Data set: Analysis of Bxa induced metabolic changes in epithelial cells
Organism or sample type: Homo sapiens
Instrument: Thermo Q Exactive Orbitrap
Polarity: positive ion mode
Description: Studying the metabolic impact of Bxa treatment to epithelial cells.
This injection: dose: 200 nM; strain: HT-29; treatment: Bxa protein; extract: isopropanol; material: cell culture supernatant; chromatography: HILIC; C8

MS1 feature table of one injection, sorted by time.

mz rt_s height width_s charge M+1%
235.154 114 5.4e4 2 - -
256.227 114 5.1e4 2 - -
365.223 114 4.4e4 2 - -
269.138 114 3.9e4 5 - -
301.119 114 3.4e4 2 - -
301.090 114 3.3e4 2 - -
293.196 114 2.7e4 2 - -
391.342 114 2.4e4 2 - -
222.113 114 2.1e4 3 - -
339.171 114 2.1e4 2 - -
570.458 114 2.1e5 4 1 33
242.212 114 1.7e5 2 1 14
438.379 114 1.7e5 2 1 28
353.048 114 1.6e5 2 1 18
512.416 114 1.5e5 2 1 26
424.364 114 1.5e5 2 1 22
468.390 114 1.4e5 2 1 24
556.442 114 1.1e5 5 - -
263.122 114 1.1e5 2 - -
540.448 114 1.0e5 2 1 32
217.107 114 9.3e4 4 - -
496.422 114 8.9e4 2 1 32
258.207 114 8.6e4 2 - -
584.474 114 7.8e4 2 1 38
452.395 114 7.6e4 2 1 24
267.123 114 7.5e4 2 - -
214.180 114 6.8e4 2 - -
155.047 114 6.3e4 2 - -
181.026 114 5.5e4 2 - -
363.311 114 5.2e4 2 - -
628.500 114 5.2e4 5 - -
235.118 114 4.9e4 2 - -
193.159 114 4.9e4 2 - -
211.169 114 4.9e4 2 - -
212.165 114 4.8e4 2 - -
271.154 114 4.3e4 3 - -
731.102 114 4.2e4 6 - -
351.207 114 4.2e4 2 - -
194.081 114 4.1e4 2 - -
227.128 114 4.1e4 5 - -
184.170 114 4.1e4 2 - -
302.269 114 3.7e4 2 - -
128.107 114 3.6e4 2 - -
235.133 114 3.6e4 3 - -
245.138 114 3.4e4 3 - -
200.164 114 3.3e4 2 - -
309.030 114 3.2e4 1 - -
240.196 114 3.0e4 1 - -
254.212 114 3.0e4 2 - -
444.333 114 2.9e4 2 - -
393.020 114 2.9e4 6 - -
211.133 114 2.9e4 16 - -
232.191 114 2.8e4 2 - -
215.128 114 2.8e4 4 - -
279.093 114 2.7e4 2 - -
232.170 114 2.7e4 2 - -
365.106 114 2.6e4 2 - -
175.148 114 2.4e4 2 - -
195.088 114 2.4e4 3 - -
230.175 114 2.2e4 2 - -
251.128 114 2.2e4 6 - -
272.222 114 2.2e4 2 - -
201.112 114 2.1e4 2 - -
343.188 114 2.1e4 1 - -
218.154 114 2.1e4 2 - -
207.138 114 2.1e4 3 - -
98.984 114 2.1e4 2 - -
249.112 114 2.1e4 2 - -
125.060 114 2.0e4 14 - -
209.117 114 2.0e4 6 - -
280.264 114 2.0e4 2 - -
243.088 114 2.0e5 2 1 12
201.233 114 6.2e4 2 - -
173.201 114 4.8e4 2 - -
399.028 114 4.5e4 2 - -
128.143 114 4.0e4 2 - -
223.988 114 3.4e4 5 - -
548.504 114 3.2e4 2 1 50
100.112 114 3.1e4 3 - -
173.081 114 2.5e4 2 - -
210.113 114 2.3e4 2 - -
369.352 115 4.0e4 4 - -
196.067 116 2.2e4 11 - -
158.027 116 1.2e5 8 - -
557.446 116 3.4e4 6 - -
149.931 117 2.1e5 2 - -
614.484 117 2.0e5 5 1 35
658.511 117 1.7e5 5 1 36
600.469 117 1.5e5 4 1 29
190.957 117 1.2e5 2 - -
207.159 117 6.6e4 16 - -
672.526 117 5.3e4 4 1 32
392.316 117 3.6e4 10 - -
147.931 117 2.0e5 3 - -
188.958 117 1.3e5 2 - -
339.049 117 5.7e4 10 - -
363.554 117 2.4e4 9 - -
212.074 117 2.3e4 21 - -
344.228 118 2.0e4 22 - -
367.548 118 2.7e4 9 - -
473.554 118 2.6e4 9 - -
471.557 118 2.2e4 11 - -
644.495 118 8.4e4 6 1 37
555.056 118 8.3e4 9 - -
366.549 118 4.4e4 9 - -
341.045 118 2.8e4 9 - -
716.552 118 2.5e4 4 1 39
364.552 119 4.0e4 9 - -
337.052 119 3.6e4 10 - -
420.551 119 2.8e4 9 - -
472.556 119 2.7e4 10 - -
260.165 119 2.5e4 11 1 26
549.065 119 2.4e4 10 - -
552.061 119 1.9e5 10 - -
553.059 119 1.6e5 10 - -
712.069 119 1.2e5 10 - -
550.064 119 8.5e4 10 - -
702.537 119 7.2e4 6 1 43
556.055 119 6.8e4 10 - -
503.052 119 6.0e4 11 - -
232.044 119 6.0e4 11 - -
365.551 119 4.7e4 9 - -
344.042 119 4.4e4 11 - -
688.521 119 3.7e4 10 1 45
166.097 119 3.6e4 20 - -
718.059 119 3.5e4 11 - -
447.052 119 3.4e4 10 - -
418.554 119 3.4e4 10 - -
419.553 119 3.2e4 10 - -
746.563 119 2.7e4 9 - -
606.063 119 2.6e4 11 - -
397.045 119 2.4e4 11 - -
499.058 119 1.7e5 11 - -
444.057 119 1.6e5 12 - -
554.058 119 1.6e5 10 - -
393.051 119 1.5e5 11 - -
358.332 119 1.3e5 10 1 22
263.184 119 1.2e5 11 - -
551.062 119 1.1e5 10 - -
289.041 119 9.4e4 11 - -
181.038 119 9.1e4 11 - -
395.048 119 7.6e4 11 - -
442.060 119 6.3e4 11 - -
316.285 119 2.7e4 13 - -
608.060 119 2.0e4 10 - -
470.559 119 2.0e4 5 - -
550.629 119 2.0e4 9 1 46
710.071 120 4.8e4 10 - -
718.023 120 2.5e4 19 - -
79.451 120 2.4e4 11 - -
392.052 120 2.3e4 10 - -
342.045 120 2.0e5 11 - -
446.054 120 2.0e5 11 - -
391.054 120 1.5e5 12 - -
448.051 120 1.3e5 11 - -
707.076 120 1.2e5 12 1 7
230.047 120 4.6e4 11 - -
660.064 120 4.4e4 12 - -
286.274 120 3.5e4 11 - -
234.041 120 3.2e4 11 - -
79.229 120 2.9e4 12 - -
311.549 120 2.5e4 10 - -
290.003 120 2.1e4 13 - -
79.230 120 2.1e4 12 - -
662.061 120 3.8e4 11 - -
609.058 121 4.1e4 11 - -
557.053 121 2.2e4 10 - -
450.048 121 4.4e4 11 - -
658.067 121 4.3e4 12 - -
312.547 121 2.2e4 10 - -
719.059 121 2.1e5 12 - -
497.061 121 1.4e5 12 1 7
501.055 121 1.3e5 12 - -
714.066 121 1.1e5 12 - -
605.064 121 7.0e4 12 - -
607.061 121 6.8e4 12 - -
721.056 121 6.3e4 13 - -
445.055 121 3.4e4 10 - -
389.057 122 6.8e4 11 - -
495.063 122 4.9e4 12 - -
331.304 122 4.9e4 10 - -
289.293 122 4.8e4 11 - -
603.067 122 3.9e4 12 - -
79.008 122 2.6e4 11 - -
417.556 122 2.6e4 10 - -
505.049 122 2.0e4 12 - -
88.064 122 2.3e4 11 - -
71.037 122 2.0e4 10 - -
656.070 124 3.0e4 12 - -
367.133 126 2.9e4 6 - -
74.096 127 3.0e4 11 - -
407.016 127 4.7e4 10 - -
262.144 130 2.7e4 7 - -
120.044 130 2.2e4 8 - -
195.076 131 3.1e4 8 - -
359.218 131 5.5e4 8 - -
244.118 131 2.9e4 9 - -
228.123 132 2.2e4 12 - -
275.049 132 2.7e4 8 - -
203.081 133 1.3e5 63 - -
